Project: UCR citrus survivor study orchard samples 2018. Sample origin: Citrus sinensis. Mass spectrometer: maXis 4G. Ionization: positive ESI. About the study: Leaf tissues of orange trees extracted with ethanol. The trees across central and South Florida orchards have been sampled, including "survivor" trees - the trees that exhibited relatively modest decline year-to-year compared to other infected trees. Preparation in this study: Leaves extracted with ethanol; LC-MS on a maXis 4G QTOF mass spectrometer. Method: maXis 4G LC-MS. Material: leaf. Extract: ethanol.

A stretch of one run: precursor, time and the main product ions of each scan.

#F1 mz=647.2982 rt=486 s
321.1473 37
322.1493 8
327.1580 4
345.2399 3
346.2417 2
349.1412 100
350.1452 20
351.1480 3

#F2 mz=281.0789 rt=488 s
113.0968 8
136.1224 8
161.1289 8
201.1169 8
238.1224 9
241.1523 24
252.1073 8
269.9724 8
271.0818 12
281.0806 100

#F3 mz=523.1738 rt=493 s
226.1264 1
243.1027 1
259.0936 1
260.1004 1
265.0847 16
266.0876 3
281.0788 9
282.0818 1
521.1545 1
523.1741 100

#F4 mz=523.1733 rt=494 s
104.1053 3
184.0748 4
265.0839 27
266.0867 7
281.0791 12
282.0801 4
299.0818 4
313.1420 4
521.1651 4
523.1730 100

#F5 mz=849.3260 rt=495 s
265.0845 14
271.0989 3
281.0775 8
523.1746 64
523.3399 100
524.1768 20
524.3441 31
525.1547 11
525.3481 7
526.1567 3

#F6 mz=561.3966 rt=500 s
181.0862 4
189.0524 2
229.0861 2
231.0662 2
251.0654 3
314.1427 2
335.1245 3
419.1863 2
521.2518 2
561.3976 100

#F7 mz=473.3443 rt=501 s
171.1197 1
175.0408 1
189.0540 2
201.0538 1
203.0349 2
229.0842 2
245.0804 20
246.0863 3
417.0946 2
473.3448 100

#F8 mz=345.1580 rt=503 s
81.0111 4
109.0757 2
117.0432 1
125.0280 5
143.0354 1
241.0988 1
243.1156 7
327.1526 3
343.1431 4
345.1580 100

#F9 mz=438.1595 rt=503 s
120.9996 100
150.0193 15
161.0946 11
166.0107 21
206.1055 42
328.1122 12
370.1138 39
371.1171 10
396.1606 11
438.1602 70

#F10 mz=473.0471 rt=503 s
131.0183 7
174.9978 19
229.0320 12
232.0481 11
239.0086 12
243.0443 11
245.0239 100
245.0604 10
471.1623 27
473.0493 33

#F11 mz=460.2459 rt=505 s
161.1306 3
181.0907 2
229.0851 10
311.1872 2
361.2350 16
392.1843 25
393.1855 5
403.1904 3
421.1984 11
460.2462 100

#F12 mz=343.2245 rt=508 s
81.0299 4
121.0651 3
125.0581 3
141.0236 2
157.0598 2
159.0356 5
243.1716 8
297.1052 5
341.2172 3
343.2259 100

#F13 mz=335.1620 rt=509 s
93.0714 11
95.0863 11
109.0998 13
135.1153 14
145.1002 12
175.1545 17
270.0791 13
315.1035 17
317.2396 15
335.1651 100

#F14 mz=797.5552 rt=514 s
145.1010 5
201.1626 6
241.1573 11
285.1834 14
313.1432 13
343.2245 26
375.2518 34
376.2544 6
445.2925 100
446.2960 26

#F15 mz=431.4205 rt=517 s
159.1983 23
227.1827 17
255.1901 100
256.1971 20
273.2126 17
311.2839 100
312.2840 15
391.4266 15
413.3991 81
414.4069 20

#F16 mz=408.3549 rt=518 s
86.0448 5
121.0585 13
152.1071 6
173.1400 5
180.1100 8
187.1220 15
230.1750 7
246.1736 49
247.1758 10
408.3557 100

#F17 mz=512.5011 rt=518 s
83.0695 10
120.0734 5
196.1604 5
268.2402 4
273.1306 4
288.1577 5
435.4333 9
453.4470 10
454.4503 4
512.5012 100

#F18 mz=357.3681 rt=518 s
93.0936 58
113.1243 60
133.1342 100
147.1534 87
151.1498 99
161.1736 52
165.1678 92
173.1750 62
245.2881 70
263.3022 68

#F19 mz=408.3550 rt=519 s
121.0580 22
147.1031 5
152.1082 4
173.1408 4
180.1107 9
187.1213 12
230.1747 4
246.1743 55
247.1795 6
408.3558 100

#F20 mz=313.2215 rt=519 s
187.0851 9
201.1041 6
215.0865 25
215.1216 12
229.1072 6
229.1426 12
257.1447 93
258.1486 12
271.1649 16
313.2209 100

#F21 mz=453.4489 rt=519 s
119.1147 27
135.1516 33
159.1554 24
201.2140 31
229.1419 76
313.3329 29
363.3567 49
381.3734 100
435.4355 81
453.4501 95

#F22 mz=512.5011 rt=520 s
83.0694 10
123.1102 3
161.1724 2
266.2203 3
313.3303 3
337.3358 3
435.4349 12
436.4377 3
453.4503 7
512.5021 100

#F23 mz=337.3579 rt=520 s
81.0900 22
95.1093 15
97.1234 5
119.1151 5
121.1299 6
133.1374 6
137.1661 5
143.1213 5
173.1735 5
337.3573 100

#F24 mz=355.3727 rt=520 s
81.0897 59
95.1088 90
105.0965 37
123.1471 41
133.1354 65
147.1538 100
163.1894 35
245.2884 80
263.3024 88
337.3569 95

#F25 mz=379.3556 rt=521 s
203.0845 14
215.0889 15
257.1452 54
259.1616 9
271.1661 11
313.2223 100
314.2260 15
325.2249 25
339.2451 11
379.3560 53

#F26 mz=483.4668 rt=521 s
135.1505 48
145.1356 35
161.1367 43
189.1032 40
201.2132 34
259.1617 78
363.3580 100
381.3749 83
382.3762 42
483.4672 64

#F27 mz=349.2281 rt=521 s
141.0552 5
159.0725 5
201.2137 3
228.1797 5
261.1665 4
275.2386 4
279.2310 3
306.2611 10
306.7620 7
349.2278 100

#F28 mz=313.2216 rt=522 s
187.0858 9
203.0845 8
215.0863 14
215.1249 12
229.1428 8
239.1299 6
257.1447 97
258.1478 12
271.1643 11
313.2221 100

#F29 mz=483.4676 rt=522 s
119.1167 27
133.1345 31
135.1500 31
161.1361 42
189.2126 24
259.1616 47
363.3590 100
381.3756 76
382.3765 41
483.4695 28

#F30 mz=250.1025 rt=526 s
180.0408 13
181.0492 12
196.0683 11
204.0353 11
219.0551 15
220.0628 65
221.0660 15
234.0754 95
235.0811 59
250.1041 100

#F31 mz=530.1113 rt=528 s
199.0671 7
250.1029 5
265.0222 3
409.0952 4
458.0681 24
459.0762 15
460.0783 4
491.2052 4
513.1685 3
530.1104 100

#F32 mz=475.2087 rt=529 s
86.0970 23
199.1786 5
229.0855 6
259.0873 4
270.1838 4
284.1960 5
325.1391 6
339.1627 4
473.2778 5
475.2092 100

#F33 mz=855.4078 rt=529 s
302.1022 4
403.1886 100
404.1915 28
405.2049 12
475.2099 56
476.2097 16
493.8195 7
595.4008 9
596.4004 5
853.3752 4

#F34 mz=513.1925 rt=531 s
226.0618 4
227.0696 18
228.0732 6
245.0813 14
259.0431 30
260.0468 6
411.1226 26
412.1284 11
510.2780 4
513.1923 100

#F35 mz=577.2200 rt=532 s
245.0787 11
266.1548 7
313.1431 12
336.2276 7
346.2429 8
349.1404 44
350.1448 11
397.3487 11
398.3501 10
577.2210 100

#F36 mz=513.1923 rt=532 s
175.0392 3
225.0555 4
227.0707 13
245.0804 11
259.0415 19
259.0980 3
260.0448 4
411.1249 20
412.1266 6
513.1931 100

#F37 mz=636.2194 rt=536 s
196.1132 9
257.0804 7
324.0848 92
325.0862 16
335.1258 100
336.1288 27
337.1333 5
633.2627 7
634.3050 9
636.2205 12

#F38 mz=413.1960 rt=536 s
199.0739 6
227.0689 7
255.0642 100
256.0692 14
273.0718 34
274.0802 8
311.1293 49
329.1383 51
330.1416 9
413.1947 10

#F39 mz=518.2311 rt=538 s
229.0505 2
243.1005 2
259.0987 18
260.0996 6
272.0568 3
313.1426 8
340.1233 3
462.1612 5
515.2814 2
518.2308 100

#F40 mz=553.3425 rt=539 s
180.0807 7
181.0882 15
184.1124 5
196.1107 25
197.1133 4
250.1603 5
252.1749 100
253.1778 17
266.1546 5
268.1700 7

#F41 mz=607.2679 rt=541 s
256.0615 11
265.0840 15
284.0571 22
347.2596 22
349.1408 49
365.1732 71
366.1750 26
525.2248 13
605.2656 16
607.2692 100

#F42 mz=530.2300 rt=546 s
182.0981 4
229.0864 5
265.0836 73
266.0845 10
266.1487 5
288.1342 14
354.1364 10
485.2892 5
528.3348 5
530.2319 100

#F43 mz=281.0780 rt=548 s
87.0452 5
111.0431 5
160.9960 6
175.0401 7
181.0900 4
221.1294 6
229.0873 8
254.1549 5
265.2494 5
281.0789 100

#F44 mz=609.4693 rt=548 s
257.0814 13
302.1018 11
311.2194 11
313.1458 17
314.1453 6
349.1432 100
350.1418 15
381.2067 9
607.2241 26
609.4708 89

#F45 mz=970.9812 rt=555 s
250.1582 18
313.1441 25
334.1183 26
335.1255 52
341.1223 10
403.1885 82
404.1889 20
488.1876 19
595.3978 100
596.3977 28

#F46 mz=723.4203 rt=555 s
250.1579 4
266.1535 4
334.1186 13
335.1258 20
341.2084 10
343.2253 100
344.2291 26
345.2360 6
403.1885 42
404.1927 10

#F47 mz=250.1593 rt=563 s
168.0805 17
181.0885 22
194.0957 15
196.1122 39
219.1044 9
220.1114 26
221.1199 9
234.1269 63
235.1351 39
250.1602 100

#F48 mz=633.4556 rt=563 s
121.0264 5
259.1001 4
275.1590 3
313.1425 4
334.1176 16
335.1244 14
336.1261 5
403.1892 51
404.1933 11
633.4553 100

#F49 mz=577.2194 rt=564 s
183.0787 10
199.1134 19
203.0341 12
265.0871 9
313.1419 9
335.1271 14
349.1388 15
381.2049 11
511.2497 16
577.2228 100

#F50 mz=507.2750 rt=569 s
215.0340 6
215.0684 5
229.0498 4
229.0855 4
243.1025 6
257.0806 19
271.0935 8
281.0777 7
313.1440 100
314.1482 24

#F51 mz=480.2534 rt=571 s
181.0853 14
196.1125 15
198.1250 10
251.0665 16
252.1750 100
311.1281 27
353.3063 12
424.1914 37
425.1941 15
480.2560 29

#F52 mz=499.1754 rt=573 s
187.0392 39
257.0823 100
259.0930 35
311.1253 44
324.1275 37
419.1500 29
434.1756 47
435.1767 54
497.3524 31
499.1808 51

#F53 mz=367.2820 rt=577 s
111.0799 5
121.1007 10
137.1332 9
139.0749 6
237.1089 5
241.0890 6
263.1567 9
297.1137 5
365.1546 10
367.2831 100

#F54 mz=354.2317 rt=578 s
95.0868 8
110.9762 9
196.1107 7
205.1196 9
214.1262 6
305.1782 5
317.2432 6
324.0845 5
335.2631 13
354.2318 100

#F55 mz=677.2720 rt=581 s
295.2469 2
349.1385 6
396.2479 3
402.1738 2
403.1880 100
404.1899 31
405.1937 2
675.2513 2
677.2698 56

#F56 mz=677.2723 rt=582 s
121.0280 5
145.1026 4
313.1404 8
349.1424 9
403.1882 100
404.1908 22
405.1979 5
436.2188 4
675.2516 4
677.2725 47

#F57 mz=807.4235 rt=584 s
189.0550 6
255.1024 5
269.1174 3
403.1884 55
404.1922 14
405.2433 9
406.2451 3
427.2249 100
428.2285 29
429.2320 4

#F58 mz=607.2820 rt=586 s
310.1071 76
313.1452 15
338.1018 100
339.1056 24
340.1157 16
349.1421 41
541.2236 17
589.2684 25
605.2666 49
607.2830 91

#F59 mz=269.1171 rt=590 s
131.0478 40
159.0427 5
175.0378 9
177.0528 7
189.0558 72
190.0590 9
201.0529 7
203.0688 7
265.1696 6
269.1188 100

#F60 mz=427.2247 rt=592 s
121.1010 1
161.1343 1
257.0829 2
265.0824 5
297.1085 1
313.1437 14
314.1451 2
381.2072 10
382.2074 2
427.2254 100

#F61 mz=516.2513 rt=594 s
180.0804 2
181.0869 4
196.1133 6
235.1347 4
239.2358 3
250.1604 10
252.1760 16
259.0954 13
266.1559 4
516.2507 100

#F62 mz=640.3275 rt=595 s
121.0283 35
150.0543 16
166.0506 68
175.0385 17
203.0699 79
313.1452 28
396.2543 100
397.2596 22
637.3036 24
640.3278 47

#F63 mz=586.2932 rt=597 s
239.0717 4
240.1383 5
259.0988 8
327.1605 15
334.1180 10
335.1280 12
466.3336 8
583.2773 5
584.2861 4
586.2925 100

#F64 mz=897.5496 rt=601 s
250.1605 2
403.2828 100
404.2865 24
405.2886 4
415.1906 4
517.2575 62
518.2613 25
519.2625 4

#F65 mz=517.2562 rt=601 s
181.0868 4
220.1122 12
234.1282 21
235.1353 18
250.1592 100
251.1618 21
259.0965 9
400.2763 8
515.3495 5
517.2584 52

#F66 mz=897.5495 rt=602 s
250.1588 22
251.1609 10
403.1884 10
403.2840 100
404.2831 21
510.2082 12
517.2537 83
518.2525 18
894.3955 20
895.3936 10

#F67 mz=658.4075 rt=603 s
181.0884 48
196.1123 31
266.1555 9
306.1467 65
307.1497 13
375.2503 31
376.2583 8
403.1887 23
403.2825 20
658.4086 100

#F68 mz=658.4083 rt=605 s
181.0884 39
196.1138 27
214.1218 25
284.1635 29
302.1741 33
306.1488 46
351.1561 19
375.2504 40
419.2186 55
658.4078 100

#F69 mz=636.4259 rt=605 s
121.0283 14
181.0882 41
196.1129 62
197.1141 12
238.1591 22
248.1438 11
266.1533 100
267.1557 17
284.1635 39
633.4655 10

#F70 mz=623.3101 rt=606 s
243.0992 22
257.0836 38
326.1387 41
354.1352 80
487.1378 63
555.2045 41
556.1980 19
605.3045 38
606.3032 19
623.3136 100

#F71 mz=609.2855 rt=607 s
257.0801 17
310.1095 13
313.1425 12
338.0996 26
349.1415 77
350.1469 16
381.2066 100
382.2122 22
607.2878 83
609.2856 58

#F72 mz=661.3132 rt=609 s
196.1116 31
306.1466 48
351.1541 26
375.2503 34
405.2440 17
417.2030 25
419.2172 52
658.4073 100
659.4145 49
661.3121 76

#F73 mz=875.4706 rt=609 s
403.1884 100
404.1916 23
405.1948 4
449.2299 91
450.2340 28
451.2356 3
875.4752 3

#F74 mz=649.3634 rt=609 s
105.0335 38
196.1095 2
254.1179 100
255.1198 14
256.1313 3
338.1020 3
396.2527 4
417.2037 4
418.2078 9
649.3686 6

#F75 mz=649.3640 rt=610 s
105.0329 36
254.1173 100
255.1201 17
327.1581 3
338.1000 3
349.1448 4
396.2516 7
417.2046 4
418.2082 6
649.3583 6

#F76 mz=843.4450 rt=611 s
259.0984 8
313.1389 6
403.1891 100
404.1906 30
417.2038 33
418.2114 8
449.2314 58
450.2327 20
615.4996 7
841.4954 12

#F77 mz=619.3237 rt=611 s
189.0550 7
196.1122 12
215.0366 7
255.0639 12
266.1530 18
313.1544 10
375.2506 35
376.2572 14
616.4253 8
619.3235 100

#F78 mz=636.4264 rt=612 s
181.0877 59
196.1125 100
197.1179 14
198.1265 10
224.1071 13
238.1594 16
243.1017 22
248.1430 11
266.1543 58
284.1666 26

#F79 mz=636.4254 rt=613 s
180.0798 12
181.0889 68
196.1114 100
197.1157 22
198.1265 16
238.1575 13
250.1606 11
266.1533 80
284.1635 45
633.4941 11

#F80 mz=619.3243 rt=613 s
189.0519 29
257.0803 64
281.0763 100
313.1425 50
375.2550 31
443.1079 25
499.1816 38
616.3126 25
617.2890 44
619.3240 59

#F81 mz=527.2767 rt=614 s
161.1307 8
189.0530 4
356.2494 8
356.7465 6
365.1357 10
366.1396 3
425.2083 21
426.2143 8
525.3542 8
527.2779 100

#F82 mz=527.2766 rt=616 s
161.1321 13
259.0940 15
267.1052 16
281.0785 20
356.2481 16
391.2493 15
425.2049 21
524.3603 18
525.3553 29
527.2775 100

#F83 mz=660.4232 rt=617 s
198.1275 34
271.0969 19
308.1615 42
313.1443 62
375.2525 49
403.1882 54
404.1935 23
417.2049 60
658.4085 19
660.4241 100

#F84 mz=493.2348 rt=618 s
234.1236 8
243.1019 36
250.1590 7
252.1779 4
265.0826 9
285.0652 5
335.1284 29
336.1326 8
337.1351 5
493.2371 100

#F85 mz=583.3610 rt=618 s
217.1206 100
218.1209 10
258.0769 9
301.1414 73
302.1451 15
327.1616 20
373.2351 15
495.2792 11
581.3069 7
583.3551 15

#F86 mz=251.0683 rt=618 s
81.0729 13
146.1074 12
147.0701 12
170.0935 12
180.0828 12
184.1122 14
227.8652 12
234.1281 30
235.1422 15
251.0694 100

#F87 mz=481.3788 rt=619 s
189.0509 2
229.0900 2
251.0685 15
252.0678 3
261.1793 2
269.0808 4
463.3580 2
479.2595 3
479.3522 14
481.3783 100

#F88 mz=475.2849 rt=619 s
203.0361 46
217.0513 18
251.0729 50
259.0966 100
260.1006 28
271.0953 16
285.1087 18
313.1397 30
362.1905 19
475.2835 36

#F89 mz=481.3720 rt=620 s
159.1208 5
184.1138 5
189.0559 7
251.0677 44
252.1702 5
257.0762 6
259.0970 8
269.0781 10
479.3513 17
481.3691 100

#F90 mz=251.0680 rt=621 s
137.0980 15
168.0769 21
179.0679 27
196.1083 38
218.0986 23
220.1109 65
226.9417 19
234.1275 66
235.1382 22
251.0712 100

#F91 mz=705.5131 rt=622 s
259.0951 4
281.0796 7
392.2195 8
405.2452 5
576.5153 4
702.4579 4
703.3654 4
703.4624 6
703.4991 5
705.5135 100

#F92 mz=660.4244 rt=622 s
243.1031 34
259.0953 100
266.1537 29
313.1423 39
335.1255 43
375.2530 31
403.1873 96
405.2408 79
419.2225 27
660.4234 72

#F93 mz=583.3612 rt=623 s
217.1205 100
218.1247 13
231.0651 11
257.0818 14
301.1415 48
302.1437 16
327.1640 45
369.2344 14
581.3318 24
583.3574 14

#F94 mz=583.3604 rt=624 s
217.1201 100
218.1221 18
251.0712 9
289.1181 10
301.1507 15
327.1576 38
369.2426 13
565.3546 12
580.3917 16
583.3669 18

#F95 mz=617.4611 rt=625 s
161.1331 3
196.1089 3
203.0699 4
245.0815 5
250.1577 3
302.0998 3
381.2057 8
614.2397 3
615.4205 3
617.4622 100

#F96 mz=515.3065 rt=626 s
220.1098 7
234.1276 29
235.1343 14
236.1433 5
250.1592 100
251.1629 26
252.1723 10
259.0979 22
266.1549 11
515.3086 6

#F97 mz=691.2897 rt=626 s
161.1341 7
251.0685 6
267.0630 11
335.1271 16
337.1332 11
379.1438 8
403.1921 6
689.3511 8
689.4924 13
691.2902 100

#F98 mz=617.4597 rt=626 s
133.1007 3
203.0698 3
245.0803 3
250.1594 3
257.0758 3
313.1442 3
339.1636 3
381.2085 6
614.2534 5
617.4612 100

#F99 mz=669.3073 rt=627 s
125.0568 34
229.0850 53
243.1719 37
255.0623 45
257.0801 55
311.1265 36
313.1497 58
345.2402 100
349.1433 57
555.2020 40

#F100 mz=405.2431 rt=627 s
137.0568 10
189.0540 21
243.0641 12
243.1042 35
334.1176 27
335.1256 53
403.1864 65
403.2280 13
403.3080 10
405.2432 100
